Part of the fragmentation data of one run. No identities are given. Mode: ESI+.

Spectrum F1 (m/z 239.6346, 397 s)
peakList = [
    (103.0553,35),
    (105.0688,31),
    (110.0666,32),
    (113.0598,35),
    (118.9233,86),
    (132.0879,47),
    (133.1026,40),
    (134.0693,35),
    (136.9334,100),
    (145.0976,34),
    (148.0614,32),
    (150.0588,39),
    (153.0923,36),
    (154.9400,55),
    (161.1295,34),
    (170.1400,37),
    (174.9450,31),
    (174.9687,42),
    (181.0933,44),
    (198.1038,40),
    (210.9639,57),
    (215.9900,32)
]

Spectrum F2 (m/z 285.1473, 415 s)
peakList = [
    (97.0284,50),
    (103.0574,54),
    (107.0865,49),
    (118.9154,43),
    (128.0622,100),
    (131.0867,51),
    (140.0222,57),
    (140.9256,55),
    (143.0839,50),
    (145.1075,42),
    (161.0843,53),
    (166.9826,52),
    (181.0640,43),
    (189.0442,49),
    (203.1019,43),
    (225.0725,53),
    (232.9423,47),
    (240.1879,49),
    (243.0993,45),
    (249.1190,45),
    (255.1710,52),
    (261.1124,53)
]

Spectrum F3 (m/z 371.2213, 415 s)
peakList = [
    (107.0865,43),
    (122.0965,51),
    (130.0806,49),
    (132.0858,49),
    (135.1201,100),
    (143.0863,51),
    (156.9383,46),
    (157.1004,47),
    (163.1573,46),
    (167.0752,47),
    (186.9838,46),
    (217.1180,57),
    (217.1942,47),
    (221.1158,49),
    (227.1795,43),
    (235.0094,55),
    (235.1040,43),
    (248.1493,51),
    (275.1907,45),
    (279.1736,44),
    (283.2521,51),
    (369.2069,48)
]

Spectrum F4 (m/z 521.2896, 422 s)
peakList = [
    (104.1069,10),
    (109.1040,5),
    (133.1034,4),
    (164.1936,6),
    (213.0491,5),
    (236.1518,12),
    (259.1350,5),
    (270.3158,56),
    (271.1296,61),
    (271.3151,7),
    (272.1379,10),
    (273.1458,100),
    (274.1478,18),
    (275.1479,6),
    (285.1495,5),
    (343.1397,4),
    (433.2704,6),
    (435.3092,10),
    (459.2870,12),
    (460.2906,9),
    (518.3316,5),
    (519.3049,4)
]

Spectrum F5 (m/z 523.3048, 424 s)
peakList = [
    (106.0714,8),
    (123.1123,8),
    (184.0722,13),
    (201.1861,8),
    (209.1221,8),
    (236.0998,8),
    (251.0921,8),
    (257.1235,8),
    (270.3150,31),
    (271.1334,12),
    (271.3082,14),
    (272.3258,8),
    (273.1458,100),
    (274.1516,22),
    (301.1314,12),
    (319.1490,8),
    (331.1279,9),
    (336.1885,10),
    (341.3022,23),
    (435.3059,11),
    (521.2936,11),
    (523.2995,10)
]

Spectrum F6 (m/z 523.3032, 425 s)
peakList = [
    (109.1038,12),
    (184.0748,15),
    (209.0817,9),
    (227.0922,13),
    (230.9233,10),
    (239.1462,12),
    (250.2760,15),
    (263.1227,10),
    (270.3145,100),
    (271.1275,36),
    (272.1387,9),
    (273.1454,63),
    (274.1484,15),
    (297.1004,9),
    (341.3004,14),
    (352.2014,9),
    (354.3000,15),
    (435.3102,10),
    (436.3187,14),
    (475.2455,9),
    (510.8375,9),
    (521.3439,14)
]

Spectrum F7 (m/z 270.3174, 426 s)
peakList = [
    (86.0369,38),
    (98.9808,32),
    (99.0520,43),
    (105.0673,38),
    (110.1040,32),
    (115.0557,33),
    (119.0868,34),
    (123.0901,50),
    (123.1144,40),
    (128.0567,37),
    (136.9293,42),
    (163.9537,40),
    (166.0270,46),
    (171.1045,100),
    (173.1202,37),
    (174.9029,36),
    (183.0662,44),
    (184.0801,44),
    (184.1044,35),
    (187.1196,36),
    (193.0078,53),
    (228.2273,37)
]

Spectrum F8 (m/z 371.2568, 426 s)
peakList = [
    (107.0863,50),
    (109.1005,45),
    (112.0252,68),
    (121.0999,49),
    (145.0977,47),
    (152.0623,43),
    (158.9943,41),
    (160.1332,52),
    (164.1296,42),
    (177.1686,46),
    (203.0052,44),
    (203.1754,50),
    (227.0952,44),
    (229.1182,64),
    (244.9924,45),
    (257.0340,53),
    (261.1120,47),
    (262.1744,44),
    (270.3144,48),
    (273.1669,53),
    (291.2664,47),
    (324.3237,100)
]

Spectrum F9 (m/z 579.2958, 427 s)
peakList = [
    (104.1079,26),
    (152.0549,12),
    (155.0133,14),
    (184.0731,21),
    (217.0883,17),
    (236.1516,14),
    (243.1703,15),
    (252.0677,13),
    (270.3194,33),
    (271.3175,22),
    (301.1424,100),
    (302.1480,38),
    (312.8934,16),
    (327.1927,40),
    (327.2179,14),
    (331.2242,21),
    (335.2547,12),
    (357.1943,14),
    (405.3603,15),
    (428.1233,13),
    (459.2813,24),
    (483.2756,16)
]

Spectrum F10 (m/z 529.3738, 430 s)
peakList = [
    (133.0827,94),
    (165.0936,57),
    (184.0074,56),
    (184.0744,100),
    (192.1022,69),
    (203.0083,57),
    (251.1389,50),
    (269.1622,57),
    (271.1347,57),
    (279.1436,56),
    (279.1963,52),
    (283.0410,56),
    (298.1617,56),
    (309.2045,64),
    (328.1865,58),
    (342.3050,69),
    (343.7998,54),
    (385.2052,50),
    (476.4356,62),
    (507.6760,51),
    (525.8635,53),
    (527.8416,52)
]

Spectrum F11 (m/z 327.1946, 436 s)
peakList = [
    (95.0836,68),
    (103.0797,73),
    (105.0722,62),
    (111.0836,100),
    (119.0870,67),
    (120.0947,67),
    (121.0628,65),
    (124.0150,65),
    (135.1155,62),
    (137.0076,59),
    (143.0886,65),
    (167.1086,70),
    (171.1203,61),
    (181.0818,61),
    (186.2206,70),
    (194.9179,61),
    (213.0868,77),
    (237.1531,59),
    (248.9242,68),
    (266.0432,64),
    (283.2086,71),
    (325.1756,74)
]

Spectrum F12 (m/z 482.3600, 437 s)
peakList = [
    (104.1076,100),
    (111.0501,12),
    (126.0580,12),
    (133.0934,13),
    (161.1197,11),
    (169.0775,11),
    (184.0744,25),
    (191.0774,11),
    (205.0866,12),
    (206.1568,15),
    (207.0981,11),
    (209.1222,10),
    (210.0789,12),
    (219.1255,12),
    (240.0347,12),
    (387.2245,11),
    (403.2078,11),
    (405.3007,11),
    (408.1345,11),
    (441.2987,12),
    (445.2334,12),
    (479.4050,12)
]

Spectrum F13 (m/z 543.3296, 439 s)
peakList = [
    (123.1146,8),
    (136.1516,7),
    (137.1310,7),
    (175.0769,7),
    (201.0422,6),
    (245.1298,6),
    (263.1295,6),
    (270.1198,7),
    (273.1468,23),
    (274.1412,7),
    (285.1436,12),
    (293.1718,100),
    (294.1817,19),
    (328.1469,6),
    (369.8649,6),
    (395.4799,6),
    (406.9933,7),
    (445.2627,7),
    (485.1989,6),
    (492.9764,8),
    (532.0344,7),
    (543.3259,12)
]

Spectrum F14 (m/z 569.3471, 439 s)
peakList = [
    (97.0538,11),
    (162.1064,13),
    (210.1308,14),
    (218.1544,12),
    (223.0972,13),
    (235.1223,12),
    (239.1649,13),
    (261.1123,12),
    (267.1285,13),
    (267.1643,11),
    (291.1157,11),
    (293.1724,100),
    (299.1658,40),
    (300.1616,16),
    (301.1372,12),
    (319.2260,14),
    (320.1704,13),
    (335.2879,13),
    (342.1633,12),
    (373.2717,12),
    (463.2734,12),
    (566.2567,16)
]

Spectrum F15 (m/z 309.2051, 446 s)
peakList = [
    (97.9953,30),
    (99.0918,39),
    (104.1069,100),
    (104.1270,33),
    (105.0695,34),
    (107.0453,34),
    (107.0949,40),
    (111.0438,31),
    (113.0092,36),
    (116.0593,42),
    (119.0848,33),
    (145.0547,36),
    (150.0542,33),
    (150.9601,33),
    (162.1040,33),
    (206.0426,36),
    (221.0097,58),
    (222.0063,36),
    (223.0051,33),
    (240.0165,37),
    (242.0701,33),
    (249.1002,33)
]

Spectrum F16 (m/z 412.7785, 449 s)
peakList = [
    (158.1525,25),
    (181.1074,25),
    (251.0453,24),
    (261.0964,26),
    (274.7651,27),
    (275.1742,100),
    (276.1690,24),
    (277.9778,27),
    (284.1837,45),
    (284.2312,26),
    (292.6832,70),
    (299.1645,40),
    (299.2035,25),
    (301.8643,27),
    (302.2112,40),
    (311.2064,25),
    (314.2297,25),
    (315.1653,25),
    (316.2227,25),
    (373.8913,25),
    (387.2551,26),
    (410.2484,29)
]

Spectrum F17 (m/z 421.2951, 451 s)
peakList = [
    (107.0844,39),
    (154.0618,39),
    (161.1297,45),
    (177.8741,39),
    (180.1429,35),
    (184.0764,61),
    (210.0788,37),
    (227.0564,39),
    (232.9301,44),
    (238.0458,44),
    (243.0495,35),
    (269.2372,38),
    (287.0532,34),
    (331.1823,35),
    (363.2840,38),
    (385.2794,46),
    (403.2775,100),
    (404.3075,39),
    (409.1603,37),
    (418.2850,38),
    (419.2014,35),
    (419.2687,91)
]

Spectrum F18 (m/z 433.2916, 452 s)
peakList = [
    (149.0975,35),
    (163.0327,38),
    (177.0257,47),
    (181.0576,37),
    (194.0879,44),
    (205.0894,36),
    (223.1060,36),
    (236.0754,34),
    (248.1304,40),
    (257.1127,57),
    (297.0630,45),
    (300.1686,39),
    (319.1526,35),
    (321.1326,49),
    (373.2063,44),
    (376.1921,43),
    (403.2197,34),
    (415.3877,43),
    (431.1959,36),
    (431.2194,39),
    (431.2657,100),
    (433.2901,74)
]

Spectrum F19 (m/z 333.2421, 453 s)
peakList = [
    (96.0680,34),
    (109.1038,40),
    (110.9807,45),
    (114.0417,33),
    (123.0813,56),
    (145.1072,39),
    (147.0822,37),
    (150.1295,36),
    (151.0796,39),
    (184.0719,36),
    (209.1938,36),
    (217.0178,36),
    (224.1303,41),
    (240.1320,42),
    (248.9395,34),
    (263.1323,35),
    (273.1042,34),
    (275.1638,41),
    (289.1675,38),
    (291.1696,36),
    (327.1786,36),
    (331.2046,100)
]

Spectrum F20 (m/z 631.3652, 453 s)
peakList = [
    (132.0719,29),
    (164.9209,29),
    (169.1005,37),
    (181.1217,52),
    (207.1406,32),
    (211.1459,31),
    (263.1470,37),
    (301.1472,28),
    (313.1468,29),
    (319.2066,37),
    (327.1340,27),
    (353.2049,39),
    (357.2374,100),
    (358.2407,35),
    (359.2471,35),
    (376.2354,30),
    (403.2830,41),
    (420.2160,28),
    (442.1973,35),
    (445.2830,46),
    (488.2937,37),
    (627.4204,29)
]

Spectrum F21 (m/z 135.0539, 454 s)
peakList = [
    (88.0029,6),
    (90.8998,3),
    (116.9355,21),
    (120.0829,100),
    (121.0911,23)
]

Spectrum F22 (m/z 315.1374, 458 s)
peakList = [
    (55.0214,39),
    (91.0613,36),
    (105.0777,44),
    (109.1082,36),
    (115.0752,39),
    (117.0707,35),
    (119.0845,38),
    (131.0857,100),
    (135.1203,42),
    (137.0287,36),
    (142.0791,34),
    (144.9183,40),
    (145.1031,71),
    (155.0734,35),
    (164.0637,40),
    (173.1390,40),
    (183.1212,78),
    (184.1211,38),
    (201.0650,35),
    (223.1718,51),
    (227.1437,52),
    (304.1893,36)
]

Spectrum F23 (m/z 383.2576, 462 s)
peakList = [
    (107.0906,53),
    (110.1093,47),
    (121.1001,87),
    (131.0950,62),
    (133.0299,47),
    (134.0972,47),
    (135.1211,58),
    (137.1008,60),
    (149.1049,55),
    (159.0812,59),
    (164.1451,51),
    (176.1079,100),
    (179.0388,56),
    (187.1051,56),
    (194.1184,56),
    (209.0791,52),
    (230.0232,47),
    (234.2229,48),
    (248.1054,57),
    (251.1335,56),
    (268.1673,58),
    (369.2452,51)
]

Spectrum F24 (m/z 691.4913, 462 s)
peakList = [
    (137.1054,7),
    (184.0739,7),
    (226.9516,8),
    (250.1882,7),
    (263.1271,8),
    (337.2746,9),
    (355.2315,11),
    (357.2398,100),
    (357.3415,10),
    (358.2408,34),
    (359.2498,8),
    (388.2453,13),
    (389.1647,7),
    (390.2884,7),
    (391.4256,6),
    (392.2805,8),
    (392.3128,7),
    (411.0710,7),
    (423.2209,6),
    (609.3571,7),
    (623.4348,7),
    (636.0408,7)
]

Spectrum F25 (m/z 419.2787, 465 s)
peakList = [
    (131.0882,55),
    (139.0701,53),
    (148.0763,55),
    (153.0237,64),
    (158.0750,60),
    (165.1719,51),
    (195.0626,52),
    (196.1036,52),
    (219.0653,55),
    (239.0877,56),
    (264.1994,52),
    (268.1805,53),
    (303.0413,57),
    (309.1210,85),
    (318.1778,52),
    (330.1440,62),
    (347.2148,60),
    (355.2717,57),
    (363.2290,55),
    (370.8765,53),
    (381.1305,54),
    (417.2946,100)
]

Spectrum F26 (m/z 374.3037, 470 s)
peakList = [
    (109.0664,16),
    (109.1047,27),
    (123.0790,15),
    (137.0983,15),
    (149.1290,16),
    (157.1127,17),
    (159.1163,17),
    (160.0627,18),
    (161.1347,16),
    (166.0732,19),
    (169.0851,16),
    (171.0655,16),
    (179.1413,28),
    (194.9844,18),
    (195.1150,15),
    (199.1164,15),
    (212.1144,16),
    (233.1000,19),
    (294.1711,22),
    (307.1498,22),
    (331.2110,17),
    (374.3024,100)
]

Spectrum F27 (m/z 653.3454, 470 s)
peakList = [
    (279.0935,20),
    (323.1837,56),
    (325.1788,32),
    (337.2712,71),
    (353.2495,25),
    (355.1397,20),
    (355.2153,31),
    (400.2593,21),
    (406.7400,20),
    (425.1429,21),
    (461.3344,22),
    (561.2781,25),
    (566.2559,30),
    (575.3135,31),
    (576.3181,25),
    (590.3702,22),
    (594.2177,22),
    (635.3225,30),
    (636.3391,31),
    (639.4528,20),
    (651.2349,28),
    (653.3412,100)
]

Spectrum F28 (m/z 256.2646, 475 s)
peakList = [
    (100.0749,40),
    (102.0948,35),
    (107.0877,24),
    (111.0438,26),
    (111.0774,20),
    (116.1031,24),
    (116.9745,26),
    (121.1023,34),
    (123.1124,22),
    (129.0724,18),
    (131.9669,21),
    (135.1155,21),
    (139.1099,20),
    (143.0863,22),
    (145.0955,21),
    (157.0680,21),
    (186.1818,19),
    (193.9466,18),
    (196.0533,20),
    (198.9170,21),
    (226.1667,24),
    (256.2667,100)
]

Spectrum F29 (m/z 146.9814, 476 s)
peakList = [
    (121.9624,46),
    (123.9685,38),
    (128.4424,6),
    (133.0771,100)
]

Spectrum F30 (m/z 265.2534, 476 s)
peakList = [
    (95.0875,100),
    (108.0504,13),
    (109.1040,43),
    (123.1212,41),
    (132.9243,16),
    (133.1057,40),
    (135.0507,45),
    (137.9971,43),
    (141.0178,32),
    (153.0212,50),
    (159.1100,41),
    (170.1662,14),
    (214.1661,12),
    (222.1385,29),
    (227.1165,37),
    (227.8850,25),
    (233.2067,40),
    (237.0490,36),
    (251.1051,20),
    (255.1234,45)
]

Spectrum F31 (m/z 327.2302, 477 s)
peakList = [
    (105.0671,47),
    (117.0669,53),
    (121.1043,62),
    (130.0782,49),
    (143.0837,100),
    (159.1124,50),
    (169.1046,68),
    (172.0378,48),
    (174.1352,72),
    (189.0796,51),
    (194.0905,70),
    (197.0045,53),
    (197.1414,47),
    (201.0872,55),
    (205.1263,54),
    (215.0931,54),
    (226.0946,52),
    (230.2011,57),
    (241.0970,55),
    (256.0904,58),
    (270.8921,55),
    (277.1717,52)
]

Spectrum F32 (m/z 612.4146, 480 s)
peakList = [
    (125.1013,73),
    (174.8348,40),
    (189.0607,40),
    (247.1502,43),
    (251.1279,75),
    (263.1232,40),
    (273.2003,44),
    (310.0698,38),
    (313.1933,48),
    (343.1942,58),
    (359.2781,39),
    (386.3431,41),
    (419.2099,41),
    (548.1534,85),
    (571.1671,42),
    (575.3796,41),
    (609.2574,100),
    (609.3440,42),
    (609.4773,44),
    (610.2798,94),
    (610.3649,61),
    (610.7928,39)
]

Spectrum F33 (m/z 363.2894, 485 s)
peakList = [
    (109.0624,56),
    (111.0459,49),
    (123.0807,85),
    (136.1191,53),
    (137.1334,54),
    (138.0673,66),
    (140.9847,56),
    (147.1127,51),
    (153.0901,50),
    (158.0999,61),
    (158.9720,51),
    (165.1229,53),
    (179.1433,77),
    (193.1685,57),
    (203.1133,55),
    (221.1573,56),
    (225.1502,51),
    (275.1547,65),
    (337.1990,92),
    (338.2118,100),
    (345.2370,52),
    (363.2880,58)
]

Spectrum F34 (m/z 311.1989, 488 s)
peakList = [
    (95.0858,30),
    (99.0445,100),
    (109.0689,28),
    (109.0993,37),
    (119.0851,30),
    (123.1149,72),
    (127.0394,69),
    (135.1158,32),
    (136.9892,30),
    (145.0982,61),
    (149.1052,38),
    (152.0039,31),
    (154.9429,30),
    (171.1260,29),
    (187.1530,30),
    (193.0832,42),
    (202.8897,28),
    (214.0731,36),
    (215.1755,48),
    (227.0960,40),
    (235.0863,36),
    (237.0985,33)
]

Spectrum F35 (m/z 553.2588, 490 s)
peakList = [
    (117.0737,19),
    (117.1017,20),
    (120.9579,18),
    (140.1355,16),
    (147.1189,17),
    (201.0905,16),
    (202.2041,16),
    (209.1628,17),
    (224.2048,17),
    (225.1863,17),
    (263.1654,18),
    (279.1241,18),
    (297.1630,17),
    (306.1956,16),
    (344.2360,20),
    (492.3455,16),
    (500.8701,16),
    (517.3461,18),
    (533.4267,16),
    (551.3538,26),
    (551.6389,22),
    (553.2549,100)
]

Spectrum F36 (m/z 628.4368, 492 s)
peakList = [
    (68.0927,15),
    (123.0085,14),
    (211.1272,19),
    (213.1041,14),
    (223.1119,14),
    (232.1666,21),
    (234.1710,13),
    (236.9997,13),
    (250.1790,100),
    (251.1830,28),
    (274.1877,13),
    (283.1515,13),
    (288.9175,14),
    (319.2195,13),
    (330.1440,34),
    (373.2523,13),
    (385.2704,17),
    (501.3323,15),
    (539.3580,13),
    (583.3505,13),
    (626.4139,27),
    (628.4301,83)
]

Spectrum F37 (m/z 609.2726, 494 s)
peakList = [
    (101.0589,18),
    (123.1279,16),
    (124.0816,15),
    (141.0674,15),
    (157.0855,19),
    (242.1165,19),
    (269.1525,15),
    (273.2561,17),
    (291.1247,15),
    (291.2282,34),
    (293.1714,20),
    (331.1426,16),
    (339.2850,18),
    (515.2454,16),
    (529.1412,15),
    (532.2465,26),
    (559.2370,24),
    (560.2294,21),
    (575.3794,15),
    (591.2559,38),
    (592.2649,20),
    (609.2722,100)
]

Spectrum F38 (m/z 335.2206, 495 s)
peakList = [
    (91.0518,59),
    (109.1019,44),
    (112.9913,35),
    (121.1023,27),
    (131.0036,100),
    (139.0090,31),
    (161.0263,35),
    (163.0734,31),
    (167.0830,25),
    (168.0269,51),
    (178.1299,60),
    (182.9938,30),
    (184.1236,25),
    (187.1344,28),
    (187.9976,33),
    (223.0408,28),
    (223.0999,27),
    (277.1389,27),
    (281.2079,26),
    (295.1931,26),
    (299.2264,56),
    (318.2432,28)
]

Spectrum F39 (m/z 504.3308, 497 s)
peakList = [
    (100.0451,42),
    (236.1249,100),
    (239.0912,37),
    (301.2146,36),
    (304.1232,37),
    (332.1808,39),
    (346.6994,37),
    (376.3546,35),
    (391.2205,36),
    (392.2029,81),
    (392.2650,40),
    (418.3261,35),
    (440.3671,38),
    (443.3375,65),
    (444.3087,72),
    (445.2904,35),
    (445.3244,78),
    (459.2216,36),
    (501.3434,48),
    (502.3219,40),
    (502.3322,44),
    (504.3242,83)
]

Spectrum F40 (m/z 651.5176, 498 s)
peakList = [
    (137.0520,6),
    (175.1377,4),
    (205.1068,4),
    (232.1686,5),
    (278.2087,10),
    (330.1839,3),
    (334.1915,4),
    (334.2814,5),
    (335.2189,100),
    (336.2235,23),
    (336.2769,6),
    (337.2307,4),
    (339.1918,3),
    (339.2866,81),
    (340.2878,7),
    (341.2108,4),
    (347.1964,3),
    (347.2409,3),
    (384.1959,4),
    (493.3439,4),
    (575.2225,3),
    (649.4066,4)
]

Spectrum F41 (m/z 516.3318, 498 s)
peakList = [
    (180.0764,22),
    (181.0793,21),
    (202.1218,40),
    (213.0754,23),
    (248.1303,100),
    (249.1284,32),
    (261.0998,21),
    (266.1385,72),
    (317.1672,20),
    (330.1766,22),
    (335.2193,35),
    (344.1822,52),
    (347.3002,22),
    (355.2568,23),
    (404.2033,33),
    (405.2130,22),
    (451.2892,20),
    (456.2980,30),
    (474.3576,20),
    (513.3751,22),
    (514.3174,32),
    (516.3303,78)
]

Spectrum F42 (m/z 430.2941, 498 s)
peakList = [
    (111.1131,94),
    (112.9924,81),
    (147.0995,87),
    (149.0589,77),
    (172.9894,79),
    (181.0472,98),
    (206.0513,94),
    (207.0697,90),
    (219.1317,100),
    (230.0868,83),
    (257.9736,73),
    (264.1963,92),
    (273.1412,81),
    (293.1281,79),
    (299.2250,96),
    (319.2064,75),
    (319.3131,81),
    (347.1779,85),
    (373.3107,89),
    (389.1926,89),
    (410.3091,81),
    (430.2926,77)
]

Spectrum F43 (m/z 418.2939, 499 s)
peakList = [
    (112.9649,88),
    (130.9994,78),
    (138.1072,88),
    (169.0026,76),
    (184.0746,74),
    (193.0912,74),
    (197.1334,76),
    (235.1287,84),
    (240.1450,86),
    (273.1906,86),
    (284.1173,81),
    (291.1984,90),
    (306.1711,100),
    (325.0970,79),
    (331.2552,74),
    (332.2412,78),
    (351.2294,83),
    (360.2069,86),
    (361.2238,81),
    (375.3053,79),
    (399.8940,74),
    (418.2994,86)
]

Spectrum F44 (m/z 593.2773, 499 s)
peakList = [
    (109.1020,11),
    (123.0425,10),
    (169.0415,9),
    (193.0892,9),
    (207.1327,9),
    (277.1067,25),
    (279.1185,14),
    (280.1610,9),
    (328.1149,10),
    (358.2115,9),
    (418.2856,10),
    (418.9250,9),
    (425.7392,10),
    (428.7959,9),
    (453.2066,10),
    (532.3369,9),
    (533.2618,14),
    (559.3473,9),
    (591.3178,13),
    (591.3664,14),
    (591.4236,9),
    (593.2755,100)
]

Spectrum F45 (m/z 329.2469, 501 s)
peakList = [
    (98.9750,71),
    (109.1144,60),
    (110.9786,62),
    (119.0870,67),
    (121.0891,64),
    (131.0016,93),
    (133.0378,64),
    (135.0484,60),
    (153.0877,56),
    (155.1062,67),
    (156.9758,56),
    (157.9873,64),
    (183.1257,51),
    (193.1049,56),
    (193.1934,54),
    (208.0932,58),
    (223.1953,58),
    (230.2406,75),
    (299.2281,100),
    (315.1864,56),
    (319.2097,60),
    (321.2540,69)
]

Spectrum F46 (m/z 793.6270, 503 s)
peakList = [
    (108.0443,23),
    (114.8404,29),
    (152.0724,22),
    (184.0687,25),
    (206.1467,31),
    (221.1736,100),
    (222.1830,22),
    (235.1562,22),
    (236.1637,49),
    (250.1805,92),
    (251.1831,23),
    (263.1072,23),
    (266.1709,36),
    (278.1407,25),
    (293.2167,23),
    (339.2761,25),
    (357.2365,23),
    (363.3124,35),
    (375.2359,22),
    (407.1986,26),
    (407.2894,34),
    (747.5197,30)
]

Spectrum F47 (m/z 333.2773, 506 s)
peakList = [
    (107.0885,27),
    (109.1006,29),
    (111.0878,27),
    (117.0692,31),
    (117.9278,28),
    (123.0786,29),
    (133.0983,30),
    (135.1176,56),
    (137.0961,27),
    (146.1065,35),
    (147.1163,48),
    (153.0162,34),
    (153.0939,30),
    (166.9440,28),
    (223.0556,29),
    (224.1420,30),
    (235.1590,27),
    (245.1735,35),
    (257.0726,32),
    (325.1003,32),
    (331.2049,100),
    (331.2315,32)
]

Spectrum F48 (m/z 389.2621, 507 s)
peakList = [
    (105.0757,85),
    (169.0466,68),
    (171.0450,93),
    (184.1157,75),
    (199.0354,95),
    (201.0397,66),
    (203.0341,81),
    (203.1050,70),
    (219.1376,71),
    (252.0872,70),
    (267.1082,71),
    (277.1425,71),
    (301.1423,70),
    (301.2148,76),
    (313.2104,75),
    (317.1331,100),
    (318.1902,78),
    (331.1787,90),
    (333.1743,70),
    (335.1878,78),
    (339.6978,92),
    (373.2261,71)
]

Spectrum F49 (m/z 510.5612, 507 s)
peakList = [
    (109.9936,17),
    (122.0658,18),
    (139.1523,17),
    (147.1261,17),
    (184.0823,17),
    (185.1298,19),
    (187.1718,16),
    (195.1015,18),
    (232.1413,18),
    (248.1297,45),
    (254.2812,30),
    (257.2513,17),
    (261.1448,17),
    (263.1266,30),
    (275.2622,20),
    (284.1493,26),
    (285.3230,17),
    (299.1217,18),
    (377.2409,33),
    (507.3331,21),
    (508.3245,22),
    (510.5575,100)
]

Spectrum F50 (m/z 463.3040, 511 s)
peakList = [
    (135.0438,19),
    (137.0998,19),
    (137.1358,17),
    (140.1494,18),
    (151.1534,18),
    (164.0840,18),
    (167.0675,18),
    (179.0662,21),
    (193.0939,21),
    (207.0666,20),
    (263.1510,19),
    (266.1017,19),
    (305.2455,26),
    (352.1871,20),
    (363.2084,17),
    (391.2013,18),
    (403.2941,34),
    (445.2298,18),
    (460.3268,23),
    (461.3294,48),
    (461.3601,40),
    (463.3016,100)
]

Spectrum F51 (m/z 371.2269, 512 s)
peakList = [
    (97.0641,12),
    (107.0906,17),
    (121.0673,17),
    (121.1006,13),
    (124.9967,12),
    (128.9854,12),
    (134.0973,12),
    (138.0977,13),
    (158.0224,13),
    (163.1497,20),
    (199.0494,12),
    (204.0392,12),
    (211.0692,13),
    (213.0845,12),
    (231.1325,12),
    (251.1116,12),
    (253.1057,13),
    (262.0782,15),
    (288.1876,12),
    (333.1777,15),
    (369.2531,13),
    (371.2298,100)
]

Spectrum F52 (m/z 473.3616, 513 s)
peakList = [
    (97.0696,17),
    (98.0722,22),
    (119.0523,19),
    (123.0462,20),
    (171.0736,17),
    (179.0735,17),
    (205.1209,19),
    (215.1314,18),
    (235.1292,21),
    (242.1105,21),
    (251.0454,30),
    (349.1385,22),
    (375.2897,19),
    (377.2238,18),
    (381.2859,18),
    (385.2290,18),
    (387.3299,23),
    (415.3656,24),
    (471.2112,19),
    (471.2674,26),
    (471.3416,19),
    (473.3626,100)
]

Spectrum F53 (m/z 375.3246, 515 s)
peakList = [
    (105.0735,37),
    (123.0175,34),
    (135.0392,31),
    (140.0152,34),
    (142.0882,32),
    (153.1271,32),
    (161.0768,39),
    (161.0970,32),
    (171.0267,33),
    (175.1059,36),
    (180.0709,33),
    (201.0818,44),
    (266.1699,40),
    (307.1259,33),
    (315.1476,41),
    (317.2144,36),
    (329.2548,44),
    (355.2265,37),
    (357.2174,39),
    (371.2393,66),
    (373.1566,57),
    (375.3234,100)
]

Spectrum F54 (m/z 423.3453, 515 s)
peakList = [
    (119.0913,40),
    (123.0837,35),
    (125.0345,36),
    (139.0419,34),
    (143.0768,35),
    (149.1389,39),
    (151.1093,45),
    (159.1100,35),
    (179.0745,36),
    (187.1499,38),
    (210.0761,36),
    (220.9307,59),
    (224.0526,33),
    (249.1474,37),
    (267.2100,34),
    (274.8013,34),
    (305.1969,35),
    (321.2113,38),
    (421.2008,35),
    (421.2334,39),
    (421.3008,45),
    (423.3490,100)
]

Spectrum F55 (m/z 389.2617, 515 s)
peakList = [
    (132.9932,23),
    (149.0223,100),
    (174.0934,31),
    (195.1403,26),
    (199.0044,24),
    (207.1010,23),
    (226.9516,25),
    (234.9821,24),
    (244.9430,22),
    (249.1096,25),
    (261.1510,29),
    (271.1546,23),
    (273.1476,25),
    (278.1670,22),
    (303.2214,23),
    (307.2201,30),
    (317.0584,27),
    (323.2370,34),
    (333.1994,25),
    (335.1787,22),
    (336.9848,26),
    (342.2536,30)
]

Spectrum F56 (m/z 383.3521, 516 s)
peakList = [
    (95.0857,33),
    (96.0898,40),
    (109.1033,100),
    (124.1195,38),
    (125.0658,34),
    (133.1013,30),
    (137.0987,38),
    (151.1046,30),
    (159.1605,34),
    (164.0791,36),
    (166.0968,31),
    (169.0197,35),
    (173.0422,30),
    (195.0961,31),
    (201.0183,42),
    (228.1108,33),
    (268.0895,37),
    (279.1841,39),
    (282.3122,30),
    (343.2140,33),
    (354.2599,30),
    (383.3567,33)
]

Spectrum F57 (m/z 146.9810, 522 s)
peakList = [
    (105.9567,40),
    (119.0609,50),
    (121.9674,100),
    (123.9663,40),
    (133.0804,40),
    (133.9602,24)
]

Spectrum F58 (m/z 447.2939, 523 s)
peakList = [
    (95.0826,20),
    (109.1060,23),
    (147.0125,19),
    (173.0157,22),
    (184.0750,20),
    (194.9401,20),
    (197.0718,23),
    (219.1079,21),
    (225.1651,19),
    (239.8673,23),
    (292.2289,22),
    (333.2357,20),
    (387.2630,21),
    (387.3333,23),
    (388.3445,20),
    (391.2484,31),
    (403.3188,21),
    (444.3510,21),
    (445.2877,27),
    (445.3247,42),
    (445.3677,26),
    (447.2930,100)
]

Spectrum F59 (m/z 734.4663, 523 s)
peakList = [
    (125.1018,58),
    (171.0971,55),
    (246.1251,52),
    (253.1184,50),
    (260.1434,49),
    (263.1588,50),
    (275.1876,54),
    (300.8936,50),
    (311.1503,49),
    (427.2433,52),
    (493.3394,50),
    (559.2953,64),
    (634.3954,66),
    (635.4063,64),
    (652.4174,65),
    (653.4071,65),
    (684.4369,60),
    (686.4443,100),
    (688.4843,54),
    (717.4874,49),
    (731.5752,52),
    (732.5060,53)
]

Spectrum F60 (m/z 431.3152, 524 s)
peakList = [
    (125.0902,87),
    (141.0936,100),
    (163.0684,77),
    (165.0850,83),
    (170.0547,93),
    (179.1055,94),
    (189.0690,83),
    (191.0583,87),
    (209.1512,93),
    (215.0672,83),
    (251.1053,87),
    (259.1224,79),
    (272.1684,96),
    (329.2622,85),
    (346.1994,91),
    (347.2927,83),
    (359.1726,75),
    (361.2028,87),
    (361.2766,83),
    (374.2764,79),
    (407.2467,94),
    (429.3440,96)
]

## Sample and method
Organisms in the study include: Acropora, Porites
Mass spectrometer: maXis
Setting: Malden island
Method: maXis qTOF positive mode
Extract: 70% methanol
Material: coral or algae tissue disc
Transect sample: B
Study: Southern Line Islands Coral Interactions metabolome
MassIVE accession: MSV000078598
